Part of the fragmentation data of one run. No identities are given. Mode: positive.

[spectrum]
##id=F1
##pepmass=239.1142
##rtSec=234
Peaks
[91.0537, 7]
[96.0824, 2]
[105.0326, 41]
[106.0351, 9]
[106.0530, 3]
[107.0875, 3]
[121.0629, 8]
[130.0857, 3]
[133.0594, 3]
[135.0437, 3]
[145.0590, 2]
[149.0943, 3]
[162.9151, 2]
[163.0735, 100]
[164.0773, 19]
[165.0839, 6]
[193.1176, 3]
[194.0110, 3]
[199.1428, 3]
[219.1046, 3]
[219.2013, 3]
[237.0567, 3]
[237.2159, 3]

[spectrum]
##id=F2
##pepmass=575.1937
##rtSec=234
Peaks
[95.0484, 3]
[96.0512, 4]
[125.0914, 3]
[149.0555, 4]
[151.1038, 4]
[165.0895, 4]
[172.1344, 3]
[176.0113, 3]
[179.0657, 3]
[179.1109, 4]
[183.1217, 3]
[187.0762, 3]
[261.1074, 27]
[262.1060, 8]
[282.1595, 4]
[287.1844, 4]
[313.0694, 4]
[317.1315, 4]
[330.1284, 5]
[333.1915, 4]
[333.2423, 5]
[334.9867, 5]
[335.1647, 4]
[337.1017, 100]
[338.1072, 19]
[339.1074, 4]
[340.2215, 3]
[355.0334, 4]
[359.1171, 4]
[365.1346, 8]
[378.1367, 4]
[495.2016, 4]
[527.9981, 4]
[533.1685, 4]
[533.3200, 5]
[561.5304, 4]

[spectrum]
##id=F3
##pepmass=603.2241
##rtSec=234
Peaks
[121.0312, 4]
[136.0737, 5]
[149.0627, 6]
[159.0607, 4]
[163.0751, 5]
[195.1092, 5]
[206.0531, 5]
[208.1245, 4]
[216.0196, 4]
[231.9752, 5]
[251.1640, 5]
[252.0786, 5]
[261.1085, 17]
[262.1129, 7]
[276.1107, 4]
[314.0622, 4]
[351.1219, 5]
[352.7033, 5]
[357.1343, 5]
[365.1343, 100]
[365.2124, 4]
[366.1358, 33]
[373.2234, 5]
[385.1157, 5]
[387.1415, 12]
[407.0826, 5]
[409.0626, 4]
[413.2674, 5]
[461.1183, 4]
[505.2107, 6]
[505.3001, 6]
[514.1878, 5]
[514.3185, 6]
[540.1415, 5]
[567.3024, 5]
[570.3323, 4]

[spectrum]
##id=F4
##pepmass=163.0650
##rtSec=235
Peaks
[84.0821, 3]
[91.0576, 3]
[93.0375, 3]
[103.0486, 3]
[105.0320, 100]
[106.0371, 13]
[106.0552, 3]
[107.0135, 3]
[107.0392, 3]
[107.0834, 3]
[110.9799, 3]
[113.9634, 3]
[121.9698, 3]
[125.9893, 3]
[127.0919, 3]
[127.9697, 3]
[129.0199, 3]
[133.0710, 3]
[135.0507, 4]
[135.0785, 3]
[137.1311, 3]
[139.9816, 3]
[140.9783, 3]
[141.0255, 3]
[141.9763, 3]
[142.0585, 4]
[142.9801, 3]
[143.0895, 3]
[146.0849, 3]
[152.0267, 3]
[155.1039, 3]
[161.0580, 3]

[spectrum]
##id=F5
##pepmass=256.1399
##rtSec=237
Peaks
[103.0721, 3]
[105.0323, 22]
[106.0363, 5]
[117.0910, 3]
[163.0742, 100]
[164.0778, 18]
[239.1310, 5]

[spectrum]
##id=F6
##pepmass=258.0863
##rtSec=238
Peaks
[105.0323, 62]
[106.0354, 9]
[160.9898, 3]
[163.0742, 100]
[164.0774, 19]
[179.0010, 3]
[189.1268, 2]
[197.0100, 6]
[215.0202, 2]
[239.1258, 58]
[240.1311, 10]
[241.1303, 3]

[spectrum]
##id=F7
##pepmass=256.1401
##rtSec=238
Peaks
[105.0321, 18]
[163.0739, 100]
[164.0781, 11]
[239.1255, 3]

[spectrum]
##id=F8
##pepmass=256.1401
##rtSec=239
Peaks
[105.0321, 31]
[106.0351, 5]
[163.0738, 100]
[164.0773, 15]
[239.1259, 5]

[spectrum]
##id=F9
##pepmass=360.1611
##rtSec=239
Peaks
[105.0320, 34]
[106.0361, 5]
[116.0497, 5]
[155.1063, 2]
[163.0739, 100]
[164.0782, 11]
[167.0753, 3]
[180.0755, 3]
[185.1289, 2]
[189.0995, 3]
[193.1508, 3]
[209.1498, 2]
[213.0959, 3]
[215.0188, 2]
[217.1579, 3]
[239.1705, 3]
[243.0697, 2]
[261.1141, 3]
[287.9600, 3]
[325.1935, 5]
[327.2168, 2]
[333.2207, 3]
[343.1212, 2]
[358.0781, 3]

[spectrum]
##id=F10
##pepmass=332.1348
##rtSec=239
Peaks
[105.0328, 30]
[106.0326, 3]
[107.0916, 4]
[121.0634, 4]
[135.0645, 4]
[149.0584, 100]
[150.0595, 16]
[151.0623, 3]
[151.0922, 4]
[170.0540, 3]
[191.1033, 4]
[197.1167, 4]
[209.1929, 4]
[211.0893, 5]
[221.0898, 5]
[239.2289, 4]
[242.0953, 5]
[251.1610, 4]
[252.1639, 4]
[253.0171, 3]
[262.1136, 5]
[275.1767, 5]
[279.2357, 3]
[312.2258, 3]
[319.1032, 4]

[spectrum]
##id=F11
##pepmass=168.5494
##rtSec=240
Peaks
[93.0705, 22]
[99.0429, 42]
[101.0205, 20]
[105.0314, 100]
[107.0830, 36]
[109.0966, 20]
[111.0422, 44]
[118.0446, 19]
[125.0949, 32]
[128.0214, 19]
[130.9762, 24]
[135.0815, 20]
[143.1013, 19]
[145.0127, 23]
[148.0450, 24]
[150.1181, 19]
[151.0990, 20]
[153.0530, 21]
[153.0839, 19]
[154.0434, 19]
[157.1234, 19]
[166.0558, 26]
[166.9751, 21]

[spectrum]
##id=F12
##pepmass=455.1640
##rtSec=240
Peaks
[119.0489, 14]
[141.1104, 14]
[147.0427, 16]
[159.0356, 14]
[160.9872, 17]
[163.0736, 17]
[165.0690, 15]
[176.0139, 15]
[183.1082, 16]
[210.1140, 17]
[217.0347, 17]
[217.1226, 14]
[221.1517, 16]
[243.0540, 16]
[245.1445, 22]
[245.1912, 15]
[261.1065, 17]
[267.1166, 14]
[275.2524, 15]
[283.0952, 14]
[283.1621, 18]
[293.1142, 14]
[305.1070, 15]
[311.0533, 14]
[323.0788, 14]
[332.1072, 17]
[337.1881, 15]
[370.9874, 14]
[394.2249, 17]
[399.1747, 14]
[403.2526, 14]
[436.2067, 17]
[436.2773, 14]
[452.2762, 22]
[453.2031, 100]
[453.4738, 14]

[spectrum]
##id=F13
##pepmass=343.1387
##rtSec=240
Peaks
[98.0686, 4]
[105.0320, 23]
[105.0684, 4]
[106.0366, 9]
[125.0914, 4]
[128.0348, 4]
[142.0733, 4]
[147.1175, 4]
[151.0305, 4]
[163.0735, 100]
[163.1029, 5]
[164.0776, 16]
[165.0741, 4]
[171.0986, 9]
[173.1244, 4]
[182.0524, 4]
[183.1001, 5]
[187.1414, 4]
[199.0956, 5]
[203.0815, 4]
[205.1180, 4]
[223.1295, 7]
[247.0470, 4]
[249.1828, 4]
[267.2661, 4]
[276.1140, 5]
[277.1655, 5]
[287.1675, 4]
[291.1956, 4]
[303.1515, 4]
[307.1838, 4]
[310.2031, 5]
[326.1415, 4]
[327.2303, 4]
[341.0433, 4]
[341.2196, 4]

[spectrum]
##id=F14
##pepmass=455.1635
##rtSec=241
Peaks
[99.0119, 18]
[106.0366, 19]
[123.1179, 17]
[127.1118, 24]
[132.0545, 18]
[142.0874, 21]
[149.0554, 31]
[161.0931, 23]
[163.0790, 19]
[182.0953, 19]
[190.0985, 18]
[193.0484, 17]
[193.1202, 19]
[197.0117, 18]
[200.1230, 19]
[210.0620, 20]
[216.9497, 17]
[218.0757, 17]
[227.1346, 23]
[241.1452, 18]
[251.2300, 18]
[257.1543, 21]
[261.1106, 50]
[266.1134, 21]
[295.1360, 21]
[298.1974, 17]
[301.1200, 18]
[325.2049, 17]
[369.0980, 21]
[380.2038, 18]
[399.1031, 18]
[405.1471, 19]
[419.3112, 18]
[437.2453, 19]
[452.2622, 40]
[453.2077, 100]

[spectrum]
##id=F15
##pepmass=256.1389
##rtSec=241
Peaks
[92.0639, 3]
[103.0749, 2]
[105.0324, 33]
[106.0352, 5]
[106.0755, 3]
[108.1165, 3]
[117.0903, 13]
[120.0902, 2]
[123.0429, 2]
[135.1165, 2]
[153.0160, 2]
[156.0932, 2]
[157.1183, 4]
[161.0527, 2]
[163.0737, 100]
[164.0757, 16]
[164.1558, 3]
[173.0537, 3]
[177.1128, 3]
[177.1578, 2]
[192.9849, 3]
[197.0774, 4]
[209.0662, 4]
[215.0224, 2]
[215.0534, 2]
[216.2679, 3]
[219.2081, 2]
[237.2168, 3]
[239.1271, 7]
[240.1275, 2]
[251.0788, 2]
[253.0295, 2]

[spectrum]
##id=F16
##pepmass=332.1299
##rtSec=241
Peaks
[101.0581, 5]
[105.0319, 32]
[106.0348, 5]
[107.0812, 4]
[127.0513, 4]
[129.0672, 5]
[144.9551, 5]
[148.8224, 4]
[149.0585, 100]
[150.0618, 27]
[151.0696, 4]
[153.1283, 7]
[165.0485, 4]
[165.0869, 4]
[168.0118, 6]
[171.1393, 5]
[194.9953, 4]
[198.0527, 5]
[198.0891, 4]
[201.9864, 4]
[206.1386, 4]
[212.1419, 5]
[213.0898, 4]
[215.1117, 5]
[228.0072, 4]
[277.2085, 6]
[278.2323, 4]
[309.0473, 5]
[311.1760, 4]
[313.0973, 4]
[314.2695, 3]
[315.2649, 3]
[316.2786, 4]

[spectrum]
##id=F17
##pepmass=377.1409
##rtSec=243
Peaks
[105.0289, 4]
[109.0612, 5]
[110.1102, 4]
[111.0803, 4]
[145.0652, 6]
[149.0571, 6]
[151.0915, 4]
[158.9979, 5]
[160.9907, 5]
[161.0855, 5]
[165.0920, 5]
[169.0572, 5]
[177.0891, 5]
[191.1443, 4]
[198.0471, 6]
[209.0687, 4]
[215.0126, 5]
[219.0251, 4]
[257.1933, 5]
[258.0991, 100]
[259.0983, 4]
[260.0959, 6]
[278.0731, 5]
[282.0858, 4]
[291.2619, 4]
[295.0817, 12]
[311.1409, 4]
[311.2040, 4]
[314.1114, 5]
[316.1478, 4]
[334.0376, 4]
[341.0946, 5]
[341.1945, 8]
[352.0621, 5]
[354.0972, 4]
[375.2155, 4]

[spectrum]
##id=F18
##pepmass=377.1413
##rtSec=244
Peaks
[105.0324, 22]
[120.0773, 6]
[135.0552, 5]
[145.0677, 7]
[149.0566, 6]
[151.0990, 5]
[160.9914, 11]
[169.0831, 6]
[179.0020, 6]
[184.0754, 7]
[185.1262, 5]
[197.0133, 16]
[199.1344, 7]
[201.0468, 7]
[215.0239, 13]
[227.1286, 7]
[233.9842, 7]
[237.0435, 8]
[242.0942, 6]
[258.0994, 100]
[259.0994, 17]
[260.0959, 8]
[276.1570, 6]
[277.0780, 8]
[278.0767, 7]
[295.0837, 9]
[296.0934, 6]
[313.1004, 6]
[313.2067, 6]
[314.1052, 7]
[331.2203, 6]
[337.0992, 7]
[340.1798, 11]
[357.2269, 7]
[358.3001, 6]
[361.2381, 10]

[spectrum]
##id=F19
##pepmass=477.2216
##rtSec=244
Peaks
[105.0325, 29]
[106.0346, 4]
[117.0552, 5]
[117.0890, 9]
[118.0446, 5]
[120.0751, 4]
[123.0430, 4]
[125.0937, 5]
[135.0737, 4]
[145.0845, 4]
[163.0737, 100]
[164.0782, 14]
[165.0778, 6]
[165.1279, 4]
[172.1132, 12]
[177.0865, 4]
[183.1002, 4]
[189.0448, 5]
[239.1256, 62]
[240.1272, 19]
[241.0991, 4]
[245.1322, 5]
[261.1092, 7]
[261.1842, 4]
[297.2238, 4]
[343.2426, 5]
[362.1225, 5]
[389.0472, 4]
[391.1953, 4]
[401.2192, 10]
[437.1334, 5]
[439.1768, 4]
[441.1163, 4]
[442.1316, 4]
[443.2653, 5]
[461.3361, 5]

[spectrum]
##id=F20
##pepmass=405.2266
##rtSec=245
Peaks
[105.0319, 8]
[119.0859, 9]
[121.0630, 8]
[123.0784, 9]
[143.1055, 14]
[145.0583, 9]
[151.0795, 8]
[171.1032, 11]
[177.0337, 8]
[179.0525, 8]
[189.1127, 17]
[217.1420, 80]
[218.1436, 21]
[227.1272, 30]
[229.1618, 9]
[241.1560, 18]
[245.1375, 75]
[246.1481, 16]
[261.0269, 7]
[265.1740, 12]
[277.1360, 7]
[283.1375, 8]
[289.1624, 9]
[295.1893, 11]
[297.2211, 9]
[347.2032, 10]
[365.1351, 18]
[369.2256, 26]
[370.2223, 14]
[371.2355, 11]
[385.1085, 8]
[385.3505, 12]
[387.2333, 100]
[388.2408, 18]
[403.2565, 14]
[405.2240, 16]

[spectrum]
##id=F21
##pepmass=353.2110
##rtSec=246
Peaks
[98.9843, 24]
[109.0102, 20]
[109.0633, 21]
[167.0623, 22]
[175.0761, 23]
[175.1130, 23]
[184.0834, 25]
[197.1054, 23]
[201.1002, 34]
[209.9526, 24]
[215.1001, 22]
[227.1614, 25]
[259.2021, 21]
[291.0457, 54]
[297.1239, 26]
[313.2311, 23]
[319.1918, 23]
[336.1083, 21]
[351.1694, 24]
[351.2098, 100]

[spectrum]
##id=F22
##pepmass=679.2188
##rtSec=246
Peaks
[147.1175, 4]
[153.0923, 4]
[155.0988, 4]
[156.1057, 4]
[213.1509, 4]
[223.1104, 4]
[236.1391, 4]
[247.1314, 4]
[262.1135, 4]
[286.1711, 4]
[289.1756, 5]
[295.2264, 7]
[309.1837, 6]
[325.0114, 4]
[337.1047, 45]
[338.1043, 11]
[348.2690, 8]
[350.2767, 4]
[353.2309, 5]
[353.2635, 4]
[359.1057, 4]
[359.2074, 5]
[365.1332, 100]
[366.1373, 17]
[367.1400, 8]
[372.1870, 4]
[381.8882, 5]
[393.2504, 5]
[441.2163, 5]
[481.6553, 4]
[483.2186, 4]
[589.1495, 4]
[599.8335, 5]
[628.0641, 4]
[637.8780, 4]
[677.3748, 6]

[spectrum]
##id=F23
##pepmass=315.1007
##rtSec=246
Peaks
[92.0524, 6]
[105.0337, 32]
[106.0346, 7]
[107.0854, 5]
[117.0702, 5]
[121.0990, 5]
[123.1158, 4]
[135.1199, 5]
[147.1175, 7]
[149.0588, 100]
[150.0597, 15]
[151.1096, 5]
[155.0988, 4]
[171.0926, 5]
[172.1187, 6]
[173.1322, 5]
[181.1174, 5]
[183.0651, 5]
[190.2411, 5]
[193.1203, 5]
[203.1098, 6]
[209.1496, 4]
[221.1044, 5]
[227.1465, 6]
[269.0078, 7]
[275.0974, 5]
[276.2560, 5]
[277.2166, 9]
[278.2125, 9]
[279.2049, 7]
[284.8508, 7]
[295.2264, 6]
[296.1891, 5]
[297.1342, 5]
[299.2731, 5]
[313.1185, 6]

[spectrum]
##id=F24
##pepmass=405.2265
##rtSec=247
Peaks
[109.0632, 3]
[113.0988, 3]
[121.0629, 3]
[125.0948, 6]
[128.1157, 3]
[143.1051, 6]
[163.0735, 4]
[171.0992, 7]
[189.1098, 9]
[190.1161, 3]
[199.1294, 4]
[208.1070, 3]
[211.1309, 5]
[217.1404, 13]
[218.1473, 4]
[223.0642, 3]
[227.1262, 15]
[239.1394, 7]
[241.1547, 5]
[245.1381, 16]
[246.1413, 3]
[247.2062, 3]
[263.1636, 4]
[290.1600, 3]
[313.1982, 5]
[347.1980, 3]
[369.2258, 35]
[370.2294, 6]
[371.2542, 3]
[387.2348, 100]
[387.2865, 3]
[387.3171, 3]
[388.2352, 22]
[389.2386, 6]
[403.2612, 10]
[405.2286, 5]

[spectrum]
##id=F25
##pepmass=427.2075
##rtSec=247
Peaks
[100.0771, 48]
[116.0783, 45]
[121.0988, 55]
[124.0816, 43]
[125.0579, 48]
[125.0935, 64]
[128.0639, 55]
[135.0943, 52]
[143.1058, 64]
[157.0982, 48]
[205.1263, 43]
[210.1512, 48]
[218.0990, 45]
[218.1460, 52]
[221.1042, 57]
[225.1580, 52]
[228.0430, 57]
[245.2252, 55]
[264.0577, 55]
[268.0790, 57]
[277.1024, 43]
[279.0850, 43]
[284.0692, 48]
[323.2294, 48]
[365.1417, 100]
[366.1358, 45]
[373.2460, 45]
[383.2255, 48]
[392.2138, 45]
[393.1790, 50]
[399.1306, 48]
[401.7006, 57]
[407.0500, 48]
[413.2345, 48]
[425.0627, 50]
[425.2357, 100]

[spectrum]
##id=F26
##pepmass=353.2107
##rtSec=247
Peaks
[99.0435, 36]
[105.0663, 32]
[113.0608, 30]
[121.0617, 29]
[134.1048, 32]
[135.9922, 36]
[138.9997, 33]
[152.0141, 29]
[153.9642, 32]
[157.0135, 38]
[157.0833, 30]
[171.1314, 32]
[175.1480, 36]
[191.1002, 39]
[201.9919, 33]
[207.0929, 38]
[219.9732, 24]
[220.0618, 39]
[222.0482, 35]
[225.0774, 30]
[231.1036, 39]
[244.1087, 36]
[255.0066, 35]
[291.0505, 42]
[295.2895, 32]
[297.2367, 30]
[324.2123, 33]
[338.2400, 33]
[350.3748, 39]
[351.2086, 100]

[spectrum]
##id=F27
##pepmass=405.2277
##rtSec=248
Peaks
[97.0996, 5]
[105.0296, 6]
[121.0617, 9]
[125.0921, 8]
[135.1128, 5]
[145.0604, 6]
[147.1173, 6]
[163.0723, 9]
[164.0844, 5]
[171.1025, 5]
[173.0928, 10]
[179.0681, 6]
[192.0358, 5]
[195.1312, 5]
[199.1213, 5]
[200.1285, 6]
[201.1272, 6]
[207.0329, 6]
[217.1421, 12]
[226.8287, 5]
[227.1255, 18]
[239.1333, 8]
[241.1564, 16]
[245.1347, 30]
[246.1425, 12]
[275.1993, 9]
[285.1459, 6]
[297.2299, 6]
[310.1245, 6]
[365.1303, 10]
[369.2216, 18]
[370.2261, 5]
[386.9789, 6]
[387.2352, 100]
[388.2368, 25]
[403.2569, 5]

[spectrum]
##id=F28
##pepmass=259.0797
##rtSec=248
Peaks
[104.0762, 51]
[105.0663, 54]
[112.1220, 62]
[121.1010, 59]
[132.9996, 49]
[149.1342, 69]
[155.0739, 59]
[157.0932, 51]
[163.0752, 56]
[164.0746, 100]
[167.1444, 54]
[185.0637, 56]
[192.9931, 49]
[195.1756, 72]
[199.1621, 56]
[203.0190, 72]
[207.1273, 62]
[219.1956, 51]
[220.2131, 49]
[225.1669, 54]
[233.1483, 56]
[240.0996, 67]
[243.1561, 54]
[243.1933, 64]
[257.1414, 62]
[257.2415, 77]

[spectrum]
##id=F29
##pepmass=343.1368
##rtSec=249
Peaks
[91.0518, 5]
[105.0319, 49]
[106.0350, 7]
[107.0812, 5]
[116.0505, 5]
[133.0708, 5]
[141.0914, 4]
[143.0702, 5]
[161.0652, 5]
[163.0741, 100]
[164.0772, 26]
[171.1340, 5]
[181.1280, 5]
[189.0145, 4]
[191.1058, 4]
[197.1109, 5]
[209.1515, 4]
[255.1686, 5]
[259.2499, 5]
[272.1734, 4]
[276.2228, 5]
[283.1519, 4]
[289.1788, 4]
[291.1973, 5]
[305.0269, 4]
[309.2040, 5]
[323.2823, 5]

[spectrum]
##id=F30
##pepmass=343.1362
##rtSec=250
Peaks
[84.1203, 5]
[91.0499, 9]
[105.0327, 53]
[106.0366, 6]
[107.0380, 5]
[109.0986, 5]
[111.0426, 5]
[127.1118, 6]
[151.0475, 6]
[153.0888, 5]
[158.0667, 5]
[161.0527, 6]
[163.0742, 100]
[164.0773, 14]
[173.0773, 6]
[173.1270, 5]
[193.1230, 6]
[197.1081, 7]
[201.0945, 7]
[204.0487, 6]
[205.0895, 5]
[209.0490, 5]
[227.0924, 5]
[247.0876, 5]
[267.1507, 13]
[293.2003, 6]
[297.9572, 6]
[310.2263, 5]
[325.1596, 7]
[325.1942, 7]
[325.2444, 6]
[327.2266, 7]
[340.2543, 6]
[341.1938, 5]

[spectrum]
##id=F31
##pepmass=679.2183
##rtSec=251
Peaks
[95.0832, 4]
[103.0686, 4]
[125.0580, 4]
[131.0854, 4]
[132.0819, 4]
[144.1090, 4]
[164.0717, 4]
[165.0766, 4]
[167.0700, 4]
[202.0797, 4]
[231.0645, 5]
[288.1824, 4]
[334.1791, 4]
[337.1042, 36]
[337.1953, 4]
[338.1092, 11]
[338.1964, 4]
[339.1042, 4]
[349.2020, 4]
[351.1702, 4]
[353.0691, 4]
[362.1373, 5]
[364.2060, 4]
[365.1348, 100]
[366.1392, 31]
[367.1438, 8]
[368.2123, 4]
[371.1635, 4]
[408.2505, 4]
[464.7712, 6]
[469.2309, 4]
[476.5244, 6]
[487.1642, 4]
[566.0147, 4]
[650.2040, 4]
[677.4315, 7]

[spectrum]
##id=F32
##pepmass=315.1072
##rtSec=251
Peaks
[105.0322, 38]
[106.0350, 11]
[135.1175, 6]
[149.0586, 100]
[150.0627, 20]
[151.0593, 6]
[153.1119, 6]
[154.1222, 5]
[161.0956, 5]
[171.1341, 6]
[177.0890, 7]
[197.0077, 6]
[199.0977, 7]
[205.0752, 7]
[208.8880, 5]
[209.1159, 6]
[212.0811, 5]
[219.1421, 5]
[221.0866, 5]
[227.0655, 5]
[235.1350, 5]
[247.0938, 5]
[251.1639, 6]
[261.1486, 6]
[275.0940, 5]

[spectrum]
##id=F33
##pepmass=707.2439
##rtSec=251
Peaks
[95.0502, 10]
[101.0581, 8]
[105.0745, 10]
[106.0796, 8]
[107.0442, 8]
[117.0680, 9]
[177.1022, 10]
[181.0946, 9]
[201.1368, 9]
[216.0838, 9]
[221.1175, 9]
[224.0556, 8]
[235.1350, 10]
[289.1789, 8]
[323.1573, 8]
[337.1002, 15]
[344.2155, 11]
[348.2012, 9]
[361.1921, 10]
[363.1764, 9]
[365.1352, 100]
[365.2132, 8]
[366.1336, 42]
[367.1458, 8]
[368.2162, 9]
[377.2841, 8]
[387.1551, 9]
[424.2559, 8]
[433.2013, 8]
[453.2620, 8]
[455.2282, 8]
[461.2930, 8]
[467.2605, 8]
[488.0686, 10]
[554.0079, 10]
[657.7338, 8]

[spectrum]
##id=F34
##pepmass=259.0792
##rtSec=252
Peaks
[109.1028, 37]
[111.1160, 28]
[112.0821, 54]
[117.0594, 31]
[125.0960, 29]
[127.0737, 31]
[127.1096, 35]
[129.1237, 34]
[137.0658, 29]
[139.1171, 28]
[149.1316, 32]
[150.1351, 41]
[164.0798, 60]
[177.1446, 34]
[187.1577, 35]
[199.1118, 34]
[207.1376, 35]
[215.0248, 31]
[218.1550, 31]
[220.0856, 31]
[225.1415, 37]
[230.0833, 32]
[231.0917, 28]
[242.1930, 31]
[243.0787, 35]
[257.2438, 100]

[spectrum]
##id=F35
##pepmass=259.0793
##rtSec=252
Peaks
[97.0964, 20]
[105.0316, 24]
[106.0387, 23]
[117.0939, 25]
[137.0519, 19]
[138.1363, 20]
[139.0749, 20]
[139.1101, 18]
[163.0750, 20]
[167.1369, 38]
[173.1506, 19]
[174.1566, 24]
[188.1737, 18]
[195.1690, 22]
[199.1680, 24]
[203.0730, 18]
[215.1001, 22]
[217.0406, 21]
[217.0809, 19]
[219.2135, 20]
[227.1615, 19]
[230.0835, 19]
[241.2071, 18]
[257.1430, 24]
[257.2486, 100]

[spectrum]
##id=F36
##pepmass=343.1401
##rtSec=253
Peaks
[105.0319, 41]
[106.0382, 13]
[106.0633, 5]
[115.0760, 5]
[123.0805, 6]
[147.9845, 6]
[151.1111, 7]
[157.0511, 6]
[161.1317, 4]
[163.0742, 100]
[164.0786, 10]
[171.1075, 6]
[182.0819, 6]
[192.1435, 6]
[244.1153, 9]
[244.1805, 6]
[247.0502, 5]
[251.1230, 6]
[251.2050, 6]
[267.2662, 7]
[275.1667, 6]
[279.1152, 5]
[302.1036, 6]
[318.0385, 5]
[325.3449, 5]
[326.0142, 5]
[341.2711, 12]

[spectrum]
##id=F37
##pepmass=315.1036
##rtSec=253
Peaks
[91.0518, 7]
[105.0315, 37]
[135.0437, 8]
[149.0582, 100]
[149.1283, 8]
[150.0609, 16]
[150.0815, 7]
[151.0659, 6]
[152.1173, 8]
[155.1013, 7]
[156.1057, 8]
[161.0553, 8]
[162.0105, 7]
[173.9599, 9]
[181.0907, 8]
[194.9843, 9]
[214.9835, 9]
[217.0729, 8]
[237.0719, 8]
[237.1117, 7]
[252.1196, 9]
[253.1403, 8]
[259.0901, 9]
[261.2195, 8]
[273.0600, 9]
[275.0875, 11]
[277.1770, 5]
[278.1750, 9]
[281.1579, 7]
[285.1227, 7]
[290.0143, 5]
[294.2215, 8]
[308.1708, 11]
[313.1980, 13]

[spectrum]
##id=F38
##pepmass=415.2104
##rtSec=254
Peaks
[109.0655, 15]
[114.9950, 16]
[116.0549, 27]
[125.0970, 26]
[125.1315, 15]
[140.1415, 16]
[143.1037, 15]
[145.9671, 17]
[171.1006, 25]
[172.1121, 41]
[173.1276, 23]
[189.1098, 26]
[193.1204, 17]
[201.1257, 30]
[223.1016, 21]
[227.1257, 100]
[228.1266, 25]
[233.1608, 17]
[245.1415, 16]
[257.1418, 17]
[259.0951, 39]
[261.1108, 32]
[269.1228, 17]
[281.0485, 16]
[285.1430, 18]
[285.2235, 17]
[293.1722, 16]
[296.1105, 17]
[341.6974, 17]
[359.1963, 17]
[383.2690, 15]
[393.0614, 17]
[397.2208, 50]
[398.2195, 25]
[413.2665, 20]
[413.3717, 26]

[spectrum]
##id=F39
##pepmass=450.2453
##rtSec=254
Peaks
[97.1063, 5]
[107.0804, 5]
[121.1000, 6]
[125.0953, 18]
[131.0831, 5]
[143.0965, 5]
[165.0896, 6]
[173.1036, 6]
[189.1088, 7]
[193.1204, 6]
[201.1567, 5]
[209.1641, 5]
[226.1170, 5]
[227.1265, 65]
[228.0123, 5]
[228.1279, 17]
[245.1361, 100]
[246.1436, 20]
[253.0613, 5]
[255.2325, 7]
[277.1160, 7]
[300.0580, 5]
[303.0824, 5]
[311.1482, 5]
[322.1577, 5]
[337.0985, 5]
[341.2345, 8]
[374.7037, 6]
[397.2189, 30]
[398.2269, 5]
[410.1531, 5]
[415.2318, 46]
[416.2397, 13]
[431.2383, 5]
[447.2773, 7]
[448.2015, 7]

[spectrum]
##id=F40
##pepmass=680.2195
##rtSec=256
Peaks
[107.0824, 2]
[121.0618, 2]
[142.0993, 3]
[145.0509, 2]
[158.1492, 3]
[161.1284, 3]
[177.0441, 2]
[197.1165, 2]
[223.0421, 3]
[223.0926, 2]
[311.1691, 2]
[335.2174, 3]
[337.1031, 52]
[338.1072, 14]
[338.2074, 2]
[339.0709, 2]
[339.1155, 3]
[355.1034, 2]
[363.1761, 4]
[365.1348, 100]
[366.0868, 2]
[366.1376, 31]
[367.1385, 6]
[380.2582, 2]
[395.2519, 2]
[400.2519, 2]
[403.2527, 2]
[413.1864, 2]
[416.1459, 2]
[462.2246, 2]
[471.0589, 2]
[479.0713, 2]
[511.1715, 2]
[531.6361, 2]
[663.3036, 2]

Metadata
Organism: Homo sapiens
MS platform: maXis
Preparation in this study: Skin swab extracts analysed by LC-MS/MS on a Bruker maXis qTOF; reference samples (standards, microbial cultures) run in the same way.
Material: skin swab
Data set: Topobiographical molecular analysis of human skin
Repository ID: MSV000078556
